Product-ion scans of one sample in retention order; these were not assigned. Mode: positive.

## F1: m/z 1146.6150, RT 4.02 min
<mz>309.1982 365.2147 594.3262 595.3286 637.3474 838.4517 1045.9592 1143.1449 1143.5658 1143.6115 1146.6100</mz>
<intensity>5.2 5.8 7.1 4.3 5.3 6.2 5.9 6.6 5.6 7.5 100.0</intensity>

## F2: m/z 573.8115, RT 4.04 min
<mz>118.0869 171.1500 199.1073 199.1441 200.1489 227.1022 229.1549 230.1137 245.1210 344.1823 455.2630 474.7436 475.2417 475.7451</mz>
<intensity>14.6 100.0 23.2 61.6 13.4 39.5 15.0 19.0 11.8 60.4 18.2 53.8 22.5 11.1</intensity>

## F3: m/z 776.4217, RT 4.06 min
<mz>148.0596 213.1203 215.1382 229.1546 230.1140 244.1232 245.1111 246.1156 331.1608 344.1910 395.2630 583.3221 725.4131 726.4202</mz>
<intensity>17.2 13.1 11.1 16.7 37.7 17.0 100.0 21.6 10.3 9.8 13.3 15.7 46.1 12.9</intensity>

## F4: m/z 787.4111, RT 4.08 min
<mz>229.1610 230.1156 231.1200 245.1161 246.1204 331.1626 557.2661 588.2450 588.2969 626.3503 708.3983 725.4081 726.4200 785.3464</mz>
<intensity>27.6 40.6 13.4 100.0 15.2 16.9 8.1 8.1 8.5 11.0 10.7 9.6 16.1 11.6</intensity>

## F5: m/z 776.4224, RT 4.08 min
<mz>229.1556 230.1124 245.1142 246.1177 296.1912 430.2306 583.3184 584.3233 608.3309 626.3508 707.4058 725.4191 726.4208 727.4220</mz>
<intensity>5.0 13.7 100.0 16.7 5.2 4.7 8.9 5.2 4.8 8.2 14.2 37.9 10.2 4.6</intensity>

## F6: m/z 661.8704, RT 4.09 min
<mz>86.0998 209.0930 229.1524 230.1136 242.1483 245.1139 246.1167 344.1978 357.1537 373.1665 496.3166 497.3196 583.3293 584.3254</mz>
<intensity>3.5 4.0 3.4 11.6 4.1 100.0 12.3 3.5 3.5 4.2 11.7 3.3 12.0 3.3</intensity>

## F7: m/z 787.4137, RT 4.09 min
<mz>213.1217 215.1395 230.1121 245.1130 246.1244 331.1601 344.1854 395.2653 416.2237 440.2473 627.3480 725.4186 726.3982 787.4132</mz>
<intensity>13.5 8.3 38.5 100.0 13.4 37.6 8.5 14.5 6.8 9.9 11.1 34.9 12.0 19.2</intensity>

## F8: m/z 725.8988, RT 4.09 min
<mz>116.0693 169.1388 229.1533 230.1136 244.1312 245.1154 246.1127 426.2309 440.2492 526.2943 584.3420 606.3575 607.3352 624.3732</mz>
<intensity>11.5 8.2 7.9 7.6 13.5 100.0 17.9 11.2 8.9 11.2 7.0 11.0 9.3 30.1</intensity>

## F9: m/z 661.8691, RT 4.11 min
<mz>229.1540 230.1153 245.1139 246.1163 342.1824 344.1817 355.1601 356.1475 397.2441 455.2676 496.3117 497.3112 583.3229 584.3305</mz>
<intensity>2.7 4.1 100.0 13.7 2.8 5.8 4.1 2.6 8.0 3.7 11.0 3.4 11.2 3.6</intensity>

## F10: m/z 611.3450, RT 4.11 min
<mz>101.0713 116.0705 170.1351 197.1259 201.1281 217.1314 242.1462 245.1132 246.1198 296.1963 342.1855 395.2643 455.2640 583.3244</mz>
<intensity>4.5 4.1 3.7 6.6 6.2 5.2 3.4 100.0 13.2 11.9 5.1 8.0 5.1 9.0</intensity>

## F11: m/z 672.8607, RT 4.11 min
<mz>148.0589 171.1137 211.1474 229.1574 230.1109 245.1131 246.1193 263.1435 298.1749 473.2747 474.2711 475.2668 496.3150 583.3322</mz>
<intensity>11.1 11.9 15.3 18.8 16.5 100.0 18.8 9.5 33.9 19.4 16.2 10.5 13.2 16.1</intensity>

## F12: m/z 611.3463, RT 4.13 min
<mz>101.0712 197.1286 201.1267 227.1066 244.1234 245.1140 246.1186 296.1972 297.1991 342.1798 455.2637 492.3184 583.3201 584.3246</mz>
<intensity>6.7 12.0 7.1 8.4 4.8 100.0 9.0 8.1 4.5 8.0 7.8 5.1 14.6 6.8</intensity>

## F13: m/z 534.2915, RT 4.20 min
<mz>102.0562 128.0907 183.1456 196.1522 213.1626 227.0998 229.1526 241.1572 242.1597 245.1112 246.1103 427.2720 455.2635 488.2038</mz>
<intensity>7.4 5.6 7.3 7.1 22.0 6.9 6.4 12.0 5.8 100.0 11.5 5.8 8.6 6.0</intensity>

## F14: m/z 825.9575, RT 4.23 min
<mz>227.1048 230.1179 331.1611 344.1833 345.1870 395.2674 430.2202 583.3212 626.3450 627.3491 707.4084 708.4013 725.4211 726.4212</mz>
<intensity>16.1 12.6 14.1 100.0 14.6 9.8 8.7 12.1 19.7 8.1 14.2 16.4 62.5 40.2</intensity>

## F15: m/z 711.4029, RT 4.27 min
<mz>199.1095 227.1024 228.1052 245.1131 296.1902 298.1776 326.1768 344.1815 345.1843 397.2530 455.2629 496.3127 497.3224 583.3233</mz>
<intensity>6.8 18.3 5.7 5.4 4.7 6.4 4.7 100.0 23.0 5.6 5.8 17.3 4.8 14.4</intensity>

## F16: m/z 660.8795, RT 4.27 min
<mz>197.1292 199.1065 227.1027 229.1169 229.1534 245.1153 267.1371 344.1806 345.1842 346.1877 367.2678 395.2675 472.2779 583.3243</mz>
<intensity>10.8 10.7 28.6 9.6 15.5 23.5 9.0 100.0 23.7 9.4 10.4 11.3 9.0 11.0</intensity>

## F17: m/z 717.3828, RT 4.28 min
<mz>227.1018 245.1138 246.1124 344.1832 381.2143 409.2072 410.2016 480.2860 496.3048 508.2757 509.2872 583.3284 584.3281 607.3479</mz>
<intensity>22.4 100.0 17.2 30.3 12.5 15.7 13.2 18.0 12.4 47.8 28.5 29.2 19.7 29.3</intensity>

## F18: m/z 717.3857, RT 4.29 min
<mz>169.1339 245.1135 246.1144 310.1384 342.1828 381.2175 409.2114 410.2084 455.2692 508.2749 509.2808 583.3229 584.3314 607.3443</mz>
<intensity>5.5 100.0 9.7 6.0 6.5 7.5 31.1 7.0 5.8 41.0 10.6 35.8 10.4 21.1</intensity>

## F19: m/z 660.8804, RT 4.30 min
<mz>197.1240 199.1148 227.1046 228.1053 229.1551 245.1120 296.1947 344.1822 345.1866 365.2198 373.2277 492.3211 583.3296 584.3145</mz>
<intensity>17.8 8.5 24.4 9.5 17.1 10.7 28.2 100.0 25.5 7.6 9.9 8.3 13.0 13.2</intensity>

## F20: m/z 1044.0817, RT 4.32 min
<mz>245.1122 246.1172 308.1973 360.2022 373.1755 374.1825 535.3210 583.3266 648.2382 729.3834 827.4312 827.6378 828.4303 918.7780</mz>
<intensity>100.0 13.2 3.5 3.3 8.6 6.5 5.5 8.6 3.7 3.4 34.5 3.2 11.6 3.5</intensity>

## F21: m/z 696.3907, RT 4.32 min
<mz>199.1145 200.1392 228.1323 245.1136 246.1167 247.1149 314.1826 356.1551 373.1890 455.2654 535.3364 583.3278 584.3337 682.3998</mz>
<intensity>6.9 46.7 11.1 100.0 14.2 7.2 10.0 6.9 9.0 6.7 6.7 20.2 8.0 7.5</intensity>

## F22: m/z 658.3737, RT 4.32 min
<mz>120.0793 195.1136 211.1512 227.1044 245.1124 246.1183 261.1504 287.1706 344.1850 373.1767 464.3208 554.3478 583.3264 584.3239</mz>
<intensity>11.5 9.1 9.8 8.7 100.0 12.7 7.1 6.1 8.0 6.5 6.2 7.2 16.6 7.1</intensity>

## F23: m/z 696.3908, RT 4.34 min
<mz>200.1397 228.1368 245.1132 246.1190 342.1837 343.1873 344.1826 360.2026 455.2634 472.2902 486.2756 583.3196 584.3246 638.3555</mz>
<intensity>43.2 15.6 100.0 15.5 8.0 7.7 5.0 4.1 8.1 5.3 4.3 18.7 10.4 4.7</intensity>

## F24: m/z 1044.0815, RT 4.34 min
<mz>245.1132 246.1179 247.1215 373.1727 374.1632 583.3269 764.4338 827.4239 828.4235 829.4268 858.3434 926.5042 927.4828 1044.0883</mz>
<intensity>100.0 18.1 3.4 11.2 2.6 5.3 2.8 34.9 23.9 3.6 2.8 7.0 3.2 4.9</intensity>

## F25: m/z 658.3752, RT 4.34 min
<mz>148.0569 197.1292 227.1044 245.1137 246.1178 344.1824 345.1780 395.2623 441.2441 455.2658 456.2604 486.2736 583.3215 584.3192</mz>
<intensity>9.8 26.5 20.7 100.0 20.9 11.6 10.7 16.1 12.2 24.4 8.9 12.6 36.5 16.1</intensity>

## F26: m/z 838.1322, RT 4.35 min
<mz>245.1135 246.1176 373.1678 453.2486 455.2662 583.3185 584.3301 635.3610 636.3318 644.0025 653.3626 654.3583 827.4163 828.4386</mz>
<intensity>100.0 14.3 8.8 7.2 5.8 13.0 8.4 6.3 7.5 6.6 24.9 8.3 5.8 5.8</intensity>

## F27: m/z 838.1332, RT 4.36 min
<mz>245.1138 246.1172 342.1818 373.1659 583.3197 584.3257 635.3541 636.3245 638.3318 653.3547 654.3621 682.3994 827.4142 829.4491</mz>
<intensity>100.0 14.1 3.2 3.1 17.3 7.2 3.2 2.4 2.6 13.4 9.2 3.3 5.6 2.7</intensity>

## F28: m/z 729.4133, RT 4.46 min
<mz>197.1256 200.1392 227.1042 228.1332 229.1384 342.1767 344.1843 345.1826 346.1895 391.2175 472.2937 583.3287 584.3195 638.3605</mz>
<intensity>9.0 38.2 28.9 37.8 14.1 16.1 100.0 22.8 8.7 8.8 7.9 40.9 9.5 9.5</intensity>

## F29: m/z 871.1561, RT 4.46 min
<mz>225.1248 342.1804 344.1824 345.1833 428.2079 453.2482 454.2442 455.2233 583.3163 584.3253 585.3370 653.3623 654.3582 682.3888</mz>
<intensity>5.5 10.6 100.0 16.2 6.0 9.0 6.6 5.8 21.8 8.8 12.8 45.7 14.7 5.5</intensity>

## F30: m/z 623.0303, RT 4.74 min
<mz>331.9539 351.9628 353.9577 393.9720 413.9755 415.9728 455.9876 457.9825 475.9935 477.9894 540.0056 541.0096 558.0167 623.0311</mz>
<intensity>10.4 6.9 5.8 19.7 11.6 11.8 19.0 6.9 21.9 41.7 99.2 12.4 28.3 100.0</intensity>

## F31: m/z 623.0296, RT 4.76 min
<mz>289.9447 290.9272 331.9551 351.9608 393.9696 413.9779 415.9721 455.9875 475.9940 477.9897 540.0060 541.0085 558.0175 623.0325</mz>
<intensity>7.6 6.5 12.1 6.9 23.8 15.1 16.0 19.2 17.3 41.7 100.0 12.2 32.2 96.1</intensity>

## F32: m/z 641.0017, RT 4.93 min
<mz>137.0642 299.1164 362.9330 370.2491 602.0332 641.0041</mz>
<intensity>43.3 43.3 46.8 41.8 100.0 95.8</intensity>

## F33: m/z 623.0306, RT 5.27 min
<mz>331.9519 351.9580 353.9507 393.9715 413.9766 415.9735 455.9891 457.9859 475.9974 477.9882 540.0060 541.0073 558.0161 623.0319</mz>
<intensity>9.0 10.2 6.8 18.0 12.7 17.3 17.5 6.6 24.2 36.9 93.4 12.8 31.2 100.0</intensity>

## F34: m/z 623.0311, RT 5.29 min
<mz>331.9487 351.9595 353.9572 393.9726 413.9800 415.9692 455.9865 457.9790 475.9928 477.9890 540.0062 541.0074 558.0162 623.0309</mz>
<intensity>7.3 6.8 6.0 16.1 13.9 11.7 20.1 7.0 19.0 29.8 100.0 12.5 27.2 97.8</intensity>

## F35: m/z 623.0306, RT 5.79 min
<mz>289.9428 331.9545 351.9598 393.9694 413.9777 415.9730 455.9867 457.9860 475.9953 477.9902 540.0053 541.0088 558.0174 623.0317</mz>
<intensity>6.9 14.2 5.4 19.7 10.7 12.9 14.1 6.4 22.6 34.6 89.0 13.5 33.8 100.0</intensity>

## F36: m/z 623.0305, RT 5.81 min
<mz>289.9464 331.9530 351.9585 393.9694 413.9794 415.9730 455.9867 457.9793 475.9944 477.9892 540.0061 541.0085 558.0187 623.0323</mz>
<intensity>5.2 9.6 6.4 15.2 15.8 11.0 16.0 7.6 18.9 37.9 100.0 11.2 29.2 97.6</intensity>

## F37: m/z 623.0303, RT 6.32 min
<mz>289.9432 331.9550 351.9640 393.9697 413.9791 415.9737 455.9876 457.9808 475.9950 477.9897 540.0064 541.0096 558.0165 623.0321</mz>
<intensity>6.4 13.8 7.3 20.2 13.2 17.3 18.7 7.4 17.4 41.8 100.0 13.1 31.6 93.2</intensity>

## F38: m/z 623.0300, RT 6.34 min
<mz>287.9454 289.9439 331.9522 351.9628 393.9714 413.9780 415.9725 455.9892 475.9922 477.9872 540.0062 541.0093 558.0181 623.0327</mz>
<intensity>5.7 5.9 13.8 8.0 16.5 13.0 14.4 16.9 24.1 40.2 100.0 9.9 31.1 93.3</intensity>

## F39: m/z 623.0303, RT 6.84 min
<mz>289.9447 331.9533 351.9571 393.9677 413.9770 415.9703 455.9845 457.9888 475.9953 477.9893 540.0059 541.0086 558.0173 623.0315</mz>
<intensity>5.9 13.1 8.8 20.8 9.9 13.6 20.6 5.8 19.6 38.8 100.0 11.4 32.6 96.2</intensity>

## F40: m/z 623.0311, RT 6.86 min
<mz>331.9529 351.9598 393.9698 395.9644 413.9763 415.9713 455.9871 475.9902 477.9874 478.9843 540.0052 541.0089 558.0145 623.0322</mz>
<intensity>8.2 6.5 18.6 6.7 13.1 13.0 16.8 23.3 38.9 5.8 100.0 12.2 31.1 98.7</intensity>

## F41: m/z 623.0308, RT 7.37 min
<mz>331.9575 351.9612 353.9543 393.9695 413.9801 415.9730 455.9871 457.9812 475.9964 477.9910 540.0049 541.0085 558.0166 623.0346</mz>
<intensity>7.4 9.1 8.8 20.1 11.2 14.1 14.6 6.6 19.5 39.8 100.0 12.3 27.4 95.4</intensity>

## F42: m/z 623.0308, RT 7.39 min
<mz>291.9374 331.9580 351.9608 393.9690 413.9759 415.9711 455.9890 457.9835 475.9938 477.9887 540.0059 541.0094 558.0163 623.0306</mz>
<intensity>5.2 12.1 7.1 17.4 15.2 16.8 15.7 6.6 18.3 36.5 100.0 11.6 29.7 99.9</intensity>

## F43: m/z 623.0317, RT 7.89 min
<mz>269.9358 331.9534 351.9634 393.9719 413.9760 415.9751 455.9893 457.9886 475.9937 477.9891 540.0067 541.0066 558.0143 623.0310</mz>
<intensity>6.3 9.5 8.1 13.3 11.2 11.6 14.2 5.8 20.8 34.4 91.4 8.6 29.1 100.0</intensity>

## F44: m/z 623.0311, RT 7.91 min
<mz>291.9442 331.9548 351.9581 393.9721 413.9778 415.9709 455.9904 457.9834 475.9926 477.9886 540.0057 541.0127 558.0162 623.0333</mz>
<intensity>7.0 10.3 9.0 18.6 16.2 11.1 16.0 9.2 32.2 43.4 100.0 12.4 39.0 98.7</intensity>

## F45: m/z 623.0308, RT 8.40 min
<mz>289.9417 291.9372 331.9564 351.9587 393.9731 413.9750 415.9719 455.9907 475.9921 477.9901 540.0074 541.0055 558.0177 623.0330</mz>
<intensity>7.7 6.8 14.6 7.6 20.3 11.7 11.0 17.6 16.0 31.8 85.1 13.2 24.2 100.0</intensity>

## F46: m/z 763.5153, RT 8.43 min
<mz>284.2646 763.5198</mz>
<intensity>1.0 100.0</intensity>

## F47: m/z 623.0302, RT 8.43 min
<mz>289.9490 331.9565 351.9579 393.9726 413.9741 415.9769 455.9871 475.9933 477.9918 540.0069 541.0117 542.0091 558.0177 623.0336</mz>
<intensity>5.1 7.0 6.8 15.2 6.8 8.1 16.1 12.9 34.0 89.9 11.6 4.0 23.3 100.0</intensity>

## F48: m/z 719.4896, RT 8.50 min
<mz>719.4914</mz>
<intensity>100.0</intensity>

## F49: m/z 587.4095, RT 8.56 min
<mz>587.4124 587.5601</mz>
<intensity>100.0 14.3</intensity>

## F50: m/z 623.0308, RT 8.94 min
<mz>331.9531 351.9627 393.9730 413.9757 415.9734 455.9877 457.9791 475.9931 477.9865 494.0067 540.0060 541.0097 558.0156 623.0321</mz>
<intensity>10.2 9.5 23.4 15.4 13.6 24.1 7.5 21.4 36.9 5.8 95.5 11.4 35.4 100.0</intensity>

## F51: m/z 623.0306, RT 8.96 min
<mz>125.9922 287.9521 331.9511 393.9746 413.9754 415.9761 455.9854 457.9807 475.9889 477.9903 540.0062 541.0119 558.0153 623.0321</mz>
<intensity>6.9 9.7 10.2 17.1 14.0 13.9 22.4 10.1 20.2 35.2 100.0 10.8 31.8 98.8</intensity>

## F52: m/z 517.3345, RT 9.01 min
<mz>176.0708 222.1378 267.2664 285.8097 311.2936 312.2915 338.9712 487.3132 517.3357</mz>
<intensity>4.0 4.1 4.3 3.9 37.5 11.9 4.1 4.6 100.0</intensity>

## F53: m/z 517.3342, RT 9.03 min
<mz>123.1152 146.0281 185.8949 213.0784 311.2938 312.2962 443.2541 515.3259 517.3334</mz>
<intensity>5.6 11.6 5.0 4.3 41.0 11.0 4.3 4.2 100.0</intensity>

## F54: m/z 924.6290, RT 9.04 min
<mz>216.9250 312.0323 312.3023 386.0825 774.6261 809.2264 922.0067 924.6337</mz>
<intensity>5.8 5.6 4.9 5.5 6.0 4.9 6.5 100.0</intensity>

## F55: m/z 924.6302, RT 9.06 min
<mz>317.0692 340.8121 495.3121 694.6049 922.0254 924.6317</mz>
<intensity>3.9 2.3 2.0 2.0 4.5 100.0</intensity>

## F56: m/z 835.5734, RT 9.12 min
<mz>312.2971 835.5749</mz>
<intensity>0.7 100.0</intensity>

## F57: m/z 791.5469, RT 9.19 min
<mz>312.2970 791.5485</mz>
<intensity>0.6 100.0</intensity>

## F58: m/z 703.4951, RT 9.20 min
<mz>194.9982 476.0946 635.3896 703.4938</mz>
<intensity>2.2 2.3 2.7 100.0</intensity>

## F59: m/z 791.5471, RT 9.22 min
<mz>791.5484</mz>
<intensity>100.0</intensity>

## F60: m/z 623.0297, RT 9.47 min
<mz>331.9570 351.9624 393.9682 395.9679 413.9784 415.9731 455.9858 457.9815 475.9937 477.9895 540.0042 541.0084 558.0188 623.0316</mz>
<intensity>12.3 6.7 20.7 6.7 15.1 11.4 15.4 7.3 18.7 41.5 100.0 9.0 30.9 98.4</intensity>

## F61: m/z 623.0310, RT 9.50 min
<mz>289.9419 331.9525 351.9603 393.9691 413.9792 415.9698 455.9883 457.9813 475.9930 477.9894 540.0070 541.0128 558.0154 623.0320</mz>
<intensity>8.4 11.0 7.7 19.4 11.5 11.6 20.4 6.8 17.9 39.8 85.4 11.6 27.9 100.0</intensity>

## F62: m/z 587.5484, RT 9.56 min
<mz>107.9664 158.9635 184.8946 226.9471 247.8881 284.8099 311.2996 393.9676 413.2603 413.9855 475.9969 558.0210 585.4323 587.5479</mz>
<intensity>6.0 7.2 8.9 5.2 5.8 5.0 7.6 8.8 5.5 5.7 5.2 30.8 6.6 100.0</intensity>

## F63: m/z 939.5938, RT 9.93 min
<mz>939.5955</mz>
<intensity>100.0</intensity>

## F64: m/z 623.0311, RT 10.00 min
<mz>289.9413 331.9565 351.9597 353.9540 393.9697 413.9760 415.9740 455.9865 475.9944 477.9897 540.0062 541.0071 558.0176 623.0314</mz>
<intensity>6.9 8.3 7.4 6.7 25.3 13.4 14.8 20.2 22.3 38.0 98.0 13.0 35.4 100.0</intensity>

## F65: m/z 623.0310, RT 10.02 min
<mz>289.9427 331.9560 351.9577 353.9579 393.9695 413.9789 415.9756 455.9864 475.9953 477.9900 540.0073 541.0097 558.0168 623.0321</mz>
<intensity>5.9 10.7 5.6 5.6 17.8 11.8 13.5 14.1 19.6 36.1 93.9 9.5 26.6 100.0</intensity>

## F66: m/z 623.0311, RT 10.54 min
<mz>289.9435 331.9541 351.9592 393.9709 413.9807 415.9738 455.9868 457.9835 475.9948 477.9894 540.0065 541.0100 558.0160 623.0314</mz>
<intensity>5.6 8.7 7.3 20.2 13.5 17.8 17.0 6.7 17.7 40.9 100.0 13.1 33.7 99.4</intensity>

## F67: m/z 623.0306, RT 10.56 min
<mz>289.9421 331.9539 351.9592 393.9716 413.9781 415.9724 455.9875 475.9933 477.9885 478.9906 540.0057 541.0103 558.0178 623.0317</mz>
<intensity>7.7 12.9 8.1 21.6 9.7 17.6 16.7 24.8 41.1 7.1 100.0 12.2 32.3 91.0</intensity>

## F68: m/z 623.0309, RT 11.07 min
<mz>289.9430 331.9546 351.9610 393.9679 413.9765 415.9733 455.9850 457.9855 475.9932 477.9919 540.0087 541.0099 558.0168 623.0319</mz>
<intensity>6.3 13.0 9.2 22.2 18.4 18.1 21.2 6.1 25.5 39.7 97.7 12.1 36.1 100.0</intensity>

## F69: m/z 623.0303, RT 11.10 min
<mz>289.9437 331.9526 333.9477 393.9721 413.9710 415.9750 455.9874 457.9841 475.9930 477.9895 540.0065 541.0090 558.0190 623.0312</mz>
<intensity>6.4 9.2 5.4 25.5 12.3 15.5 14.4 7.8 17.1 43.1 100.0 11.9 30.1 90.2</intensity>

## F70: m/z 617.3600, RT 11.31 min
<mz>175.1464 219.1746 220.1829 237.0393 259.1656 336.1235 337.1241 338.1226 351.1283 354.1335 355.1345 539.9973 615.4423 615.5809</mz>
<intensity>12.0 100.0 12.4 15.2 30.2 68.6 28.3 46.3 19.3 17.2 12.7 24.0 25.9 45.3</intensity>

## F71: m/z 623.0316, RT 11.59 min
<mz>331.9471 393.9729 395.9609 413.9748 415.9767 416.9476 455.9911 475.9931 477.9806 478.9918 540.0057 541.0071 558.0148 623.0312</mz>
<intensity>19.0 12.9 12.2 9.4 18.9 9.8 16.4 31.3 32.3 9.4 93.5 18.4 30.9 100.0</intensity>

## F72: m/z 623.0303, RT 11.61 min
<mz>207.9859 289.9455 331.9566 393.9637 413.9766 414.9663 455.9935 475.9896 476.9995 477.9911 540.0041 541.0009 541.0341 558.0125</mz>
<intensity>5.7 8.6 13.4 21.3 15.4 6.0 13.6 18.1 7.3 33.0 100.0 7.6 11.3 23.4</intensity>

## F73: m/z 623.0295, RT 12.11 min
<mz>184.9642 219.0094 229.1328 269.9409 289.9484 309.9794 334.9524 337.2068 475.9955 480.0053 540.0103 558.0118 623.0297</mz>
<intensity>33.2 33.2 24.8 26.1 27.7 31.5 28.2 26.1 29.4 29.0 39.9 59.7 100.0</intensity>

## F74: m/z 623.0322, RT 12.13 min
<mz>117.9582 136.9682 173.0177 184.9819 210.0597 236.9161 268.9807 292.9851 416.9638 477.9937 478.9753 540.0088 602.0150 623.0356</mz>
<intensity>38.8 33.9 36.6 35.0 31.2 31.7 40.5 35.0 36.1 31.7 41.5 100.0 41.5 100.0</intensity>

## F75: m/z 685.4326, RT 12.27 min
<mz>176.0635 264.9217 303.1589 346.0025 685.4305</mz>
<intensity>6.2 5.5 6.0 7.5 100.0</intensity>

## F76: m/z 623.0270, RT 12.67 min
<mz>125.9882 134.0154 226.9456 253.0089 287.0450 540.0010 558.0146 559.0253 623.0332</mz>
<intensity>47.7 35.3 40.6 43.6 40.0 79.5 84.7 40.6 100.0</intensity>

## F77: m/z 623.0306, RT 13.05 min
<mz>158.9552 170.0314 268.9227 292.0053 353.9605 354.9835 373.9590 393.9733 415.9698 455.9929 475.9709 540.0032 558.0148 623.0334</mz>
<intensity>22.1 28.5 17.7 18.0 18.8 18.0 32.7 19.8 32.4 19.3 17.7 61.2 24.7 100.0</intensity>

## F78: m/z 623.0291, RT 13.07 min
<mz>90.9772 158.9625 171.0297 216.9243 226.9532 292.9221 306.1229 331.9490 416.9495 455.9874 475.9863 477.9823 540.0137 623.0350</mz>
<intensity>15.3 18.5 18.3 16.9 23.7 17.3 15.5 17.8 16.2 17.1 18.0 18.7 100.0 86.1</intensity>

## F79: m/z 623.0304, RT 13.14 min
<mz>216.9218 226.9525 248.9820 393.9669 415.9811 455.9962 457.9795 475.9914 477.9959 540.0020 541.0253 558.0095 558.0342 623.0317</mz>
<intensity>19.2 26.7 11.6 11.3 16.8 10.8 12.9 21.4 47.3 64.9 14.6 22.1 19.8 100.0</intensity>

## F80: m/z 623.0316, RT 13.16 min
<mz>216.9223 226.9526 291.9329 331.9540 393.9796 413.9989 455.9778 457.9889 475.9974 477.9908 478.9840 540.0019 558.0279 623.0325</mz>
<intensity>29.5 20.8 9.4 8.7 12.1 11.7 11.5 12.8 11.5 22.3 9.4 100.0 22.2 89.3</intensity>

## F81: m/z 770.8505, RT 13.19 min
<mz>158.9659 195.0043 200.9568 204.0531 226.9518 294.9456 362.9261 363.9253 425.8819 430.8326 430.9099 430.9533 524.8668 566.8881</mz>
<intensity>12.2 12.2 7.0 4.3 100.0 5.0 33.6 3.3 3.4 3.6 11.2 3.2 3.5 3.3</intensity>

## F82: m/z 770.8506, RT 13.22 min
<mz>90.9782 158.9637 195.0087 226.9521 294.9362 362.9269 363.9548 364.9310 430.9175 498.8972 566.8893 634.8834</mz>
<intensity>7.2 5.7 6.4 100.0 9.6 39.3 2.2 3.6 13.5 1.9 5.7 2.1</intensity>

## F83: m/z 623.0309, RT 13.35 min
<mz>289.9409 290.9327 331.9589 393.9733 413.9799 415.9754 455.9890 475.9957 477.9955 540.0078 541.0126 558.0167 559.0193 623.0291</mz>
<intensity>7.5 5.6 7.2 14.5 12.4 12.3 12.2 15.4 32.2 73.3 10.7 34.5 6.0 100.0</intensity>

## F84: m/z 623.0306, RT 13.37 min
<mz>331.9517 351.9582 393.9706 413.9750 415.9742 455.9848 457.9863 475.9940 477.9893 478.9920 540.0057 541.0087 558.0164 623.0296</mz>
<intensity>11.4 10.3 21.1 16.0 15.2 16.8 8.7 29.6 41.0 6.9 100.0 9.2 33.4 77.0</intensity>

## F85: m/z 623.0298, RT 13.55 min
<mz>289.9430 331.9546 351.9600 393.9713 413.9762 415.9721 455.9865 457.9816 475.9951 477.9890 540.0064 541.0070 558.0156 623.0323</mz>
<intensity>5.7 11.5 8.6 21.2 11.7 14.8 18.0 6.3 20.7 35.9 100.0 11.2 35.4 94.9</intensity>

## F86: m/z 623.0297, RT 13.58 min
<mz>289.9421 331.9534 351.9612 393.9699 413.9762 415.9706 455.9886 457.9822 475.9942 477.9900 540.0065 541.0100 558.0180 623.0315</mz>
<intensity>7.2 9.2 7.1 20.1 11.0 12.8 17.3 6.7 18.4 46.2 92.7 14.2 31.6 100.0</intensity>

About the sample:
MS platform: maXis
Time: 1 h
Setting: bioreactor
Title: Bile Acid Bioreactor Samples
Tags: Bile Acids
